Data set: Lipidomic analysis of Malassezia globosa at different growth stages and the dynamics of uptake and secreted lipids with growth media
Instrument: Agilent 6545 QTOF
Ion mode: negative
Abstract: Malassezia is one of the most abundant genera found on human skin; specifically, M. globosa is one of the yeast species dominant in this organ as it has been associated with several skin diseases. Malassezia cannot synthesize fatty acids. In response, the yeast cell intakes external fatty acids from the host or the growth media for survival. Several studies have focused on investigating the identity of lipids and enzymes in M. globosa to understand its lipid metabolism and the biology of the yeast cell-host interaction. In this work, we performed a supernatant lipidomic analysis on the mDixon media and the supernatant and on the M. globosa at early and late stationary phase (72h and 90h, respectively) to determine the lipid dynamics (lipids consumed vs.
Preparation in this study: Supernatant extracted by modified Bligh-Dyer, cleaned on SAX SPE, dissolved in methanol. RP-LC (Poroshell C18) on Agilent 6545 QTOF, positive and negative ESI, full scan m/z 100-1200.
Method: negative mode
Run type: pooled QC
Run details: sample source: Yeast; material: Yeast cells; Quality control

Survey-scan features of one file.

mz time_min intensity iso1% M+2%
175.874 13.64 1.1e3 - -
246.026 13.69 1.6e3 - -
744.143 13.71 2.0e3 - -
219.047 13.71 1.2e3 - -
116.026 13.72 1.1e3 - -
158.025 13.72 1.0e3 - -
745.141 13.73 1.5e3 58 26
743.141 13.74 2.2e3 - -
105.017 13.74 1.4e3 - -
247.025 13.75 1.6e3 - -
915.215 13.78 1.6e3 84 56
231.013 13.79 1.2e3 - -
914.216 13.79 1.1e3 - -
582.513 13.79 2.0e3 50 -
161.004 13.80 1.3e3 - -
104.001 13.81 1.2e3 - -
168.836 13.82 1.3e3 - -
220.027 13.82 1.0e3 - -
104.997 13.82 1.6e3 - -
230.014 13.84 1.1e3 - -
105.017 13.84 1.7e3 - -
235.023 13.85 1.3e3 - -
123.902 13.85 1.3e3 - -
218.032 13.86 2.0e3 - -
1095.857 13.86 1.3e3 - -
451.294 13.87 1.2e3 - -
149.004 13.87 1.3e3 - -
129.021 13.88 1.8e3 - -
113.003 13.90 2.3e3 - -
1008.905 13.90 1.1e3 39 -
177.002 13.90 1.5e3 - -
112.007 13.91 1.4e3 - -
1007.900 13.91 1.2e3 - -
156.017 13.91 1.1e3 - -
417.323 13.94 1.5e3 - -
182.988 13.94 1.1e3 - -
103.002 13.94 2.4e3 - -
173.028 13.98 1.1e3 - -
148.008 13.99 1.2e3 - -
218.928 14.00 1.3e3 - -
231.012 14.00 1.0e3 - -
221.025 14.01 1.2e3 - -
146.012 14.05 1.9e3 - -
235.022 14.05 1.5e3 - -
156.014 14.06 1.8e3 - -
172.831 14.09 1.6e3 - -
219.049 14.09 1.3e3 - -
247.023 14.11 1.4e3 - -
192.015 14.11 1.1e3 - -
743.141 14.12 1.8e3 - -
112.007 14.12 1.6e3 - -
284.269 14.12 1.0e3 - -
460.314 14.12 1.0e3 - -
745.139 14.13 1.1e3 46 -
744.141 14.14 1.2e3 - -
177.017 14.15 1.1e3 - -
559.476 14.15 1.5e3 38 -
608.464 14.15 1.3e3 - -
129.003 14.19 1.0e3 - -
247.026 14.22 1.4e3 - -
132.923 14.25 1.8e3 - -
207.011 14.25 1.2e3 - -
1027.162 14.26 1.2e3 53 -
218.014 14.27 1.1e3 - -
156.014 14.28 1.6e3 - -
159.021 14.29 1.0e3 - -
148.008 14.32 1.2e3 - -
160.008 14.33 1.3e3 - -
262.039 14.33 1.0e3 - -
221.024 14.35 1.1e3 - -
246.065 14.36 1.2e3 - -
176.020 14.37 1.1e3 - -
139.007 14.37 1.4e3 - -
202.998 14.37 1.0e3 - -
113.003 14.38 1.8e3 - -
109.041 14.40 1.1e3 - -
417.324 14.42 1.8e3 - -
582.532 14.43 2.7e3 23 -
598.518 14.43 1.0e3 - -
112.007 14.44 1.4e3 - -
416.326 14.44 1.3e3 - -
532.319 14.45 1.2e3 40 -
529.322 14.46 1.2e3 - -
339.329 14.47 1.1e3 - -
129.003 14.48 1.3e3 - -
104.001 14.48 1.1e3 - -
293.181 14.50 1.9e3 - -
104.021 14.50 1.0e3 - -
1124.256 14.52 1.2e3 - -
182.988 14.53 1.4e3 - -
1053.250 14.53 1.1e3 - -
1078.249 14.54 2.9e3 - -
1009.260 14.54 1.9e3 79 85
1122.258 14.54 1.0e3 - -
1107.259 14.55 2.4e3 85 82
313.079 14.55 1.7e3 - -
1125.264 14.55 1.5e3 - -
1123.258 14.55 1.3e3 - -
223.029 14.55 2.8e3 - -
1195.276 14.55 1.3e3 107 -
1116.262 14.55 1.0e3 - -
1166.266 14.56 1.7e3 - -
1110.257 14.56 1.4e3 64 49
240.061 14.56 1.3e3 - -
1106.261 14.56 1.1e3 - -
1126.267 14.56 1.3e3 99 -
1124.263 14.56 1.2e3 - -
247.024 14.63 1.3e3 - -
231.012 14.64 1.0e3 - -
247.062 14.65 1.3e3 - -
1034.258 14.66 1.3e3 81 65
532.321 14.66 1.2e3 - -
230.014 14.67 1.2e3 - -
1033.259 14.67 1.8e3 - -
517.322 14.67 1.3e3 - -
235.023 14.70 1.1e3 - -
473.311 14.71 1.1e3 - -
248.023 14.72 1.4e3 - -
104.997 14.73 1.8e3 - -
176.019 14.75 1.4e3 - -
149.005 14.77 1.3e3 - -
134.894 14.78 1.1e3 - -
156.014 14.82 1.6e3 - -
190.019 14.83 1.4e3 - -
161.005 14.86 1.6e3 - -
118.997 14.87 1.1e3 - -
189.023 14.93 1.1e3 - -
246.065 14.99 1.0e3 - -
245.030 15.00 1.3e3 - -
168.836 15.09 1.1e3 - -
218.052 15.10 1.0e3 - -
276.019 15.11 1.2e3 - -
176.005 15.11 1.0e3 - -
128.999 15.11 1.6e3 - -
187.004 15.12 2.9e3 - -
143.901 15.12 2.8e3 - -
415.322 15.12 1.1e3 - -
202.998 15.12 1.1e3 - -
175.874 15.12 1.2e3 - -
177.002 15.12 1.0e3 - -
339.202 15.13 2.7e3 - -
311.170 15.13 2.3e3 - -
989.233 15.13 2.0e3 82 64
160.010 15.13 1.5e3 - -
326.188 15.13 1.2e3 - -
128.002 15.14 1.3e3 - -
230.014 15.14 1.1e3 - -
233.009 15.15 3.2e3 - -
186.007 15.15 3.0e3 - -
451.294 15.15 1.9e3 - -
416.325 15.15 1.2e3 - -
745.612 15.16 2.9e3 - -
501.308 15.16 1.4e3 - -
459.317 15.16 1.3e3 - -
529.323 15.16 1.2e3 - -
245.029 15.16 1.1e3 - -
445.319 15.16 1.1e3 - -
219.028 15.16 1.4e3 - -
104.001 15.16 1.3e3 - -
729.618 15.17 1.7e3 - -
123.902 15.17 1.3e3 - -
561.491 15.17 1.3e3 - -
247.024 15.18 1.4e3 - -
746.616 15.19 1.7e3 28 -
235.023 15.19 1.7e3 - -
473.313 15.19 1.3e3 - -
417.324 15.20 1.8e3 - -
218.031 15.20 1.6e3 - -
443.351 15.20 1.0e3 - -
116.025 15.21 1.2e3 - -
503.323 15.21 1.1e3 - -
118.996 15.22 1.2e3 - -
159.022 15.22 1.1e3 - -
132.013 15.23 1.9e3 - -
1025.163 15.23 1.7e3 77 -
182.988 15.23 1.5e3 - -
128.999 15.23 1.7e3 - -
161.005 15.23 1.7e3 - -
206.014 15.25 1.1e3 - -
231.013 15.26 1.5e3 - -
207.011 15.27 1.7e3 - -
219.049 15.29 1.9e3 - -
170.833 15.32 1.8e3 - -
159.021 15.33 1.4e3 - -
116.928 15.34 1.3e3 - -
146.012 15.34 1.8e3 - -
174.024 15.37 1.6e3 - -
129.003 15.38 1.0e3 - -
557.370 15.38 1.2e3 - -
173.011 15.40 1.5e3 - -
245.030 15.40 1.1e3 - -
161.004 15.40 1.2e3 - -
337.206 15.41 1.6e3 - -
129.021 15.42 2.0e3 - -
128.999 15.42 1.6e3 - -
202.999 15.45 1.2e3 - -
149.004 15.46 1.5e3 - -
177.016 15.48 1.2e3 - -
116.929 15.49 1.2e3 - -
235.023 15.50 1.3e3 - -
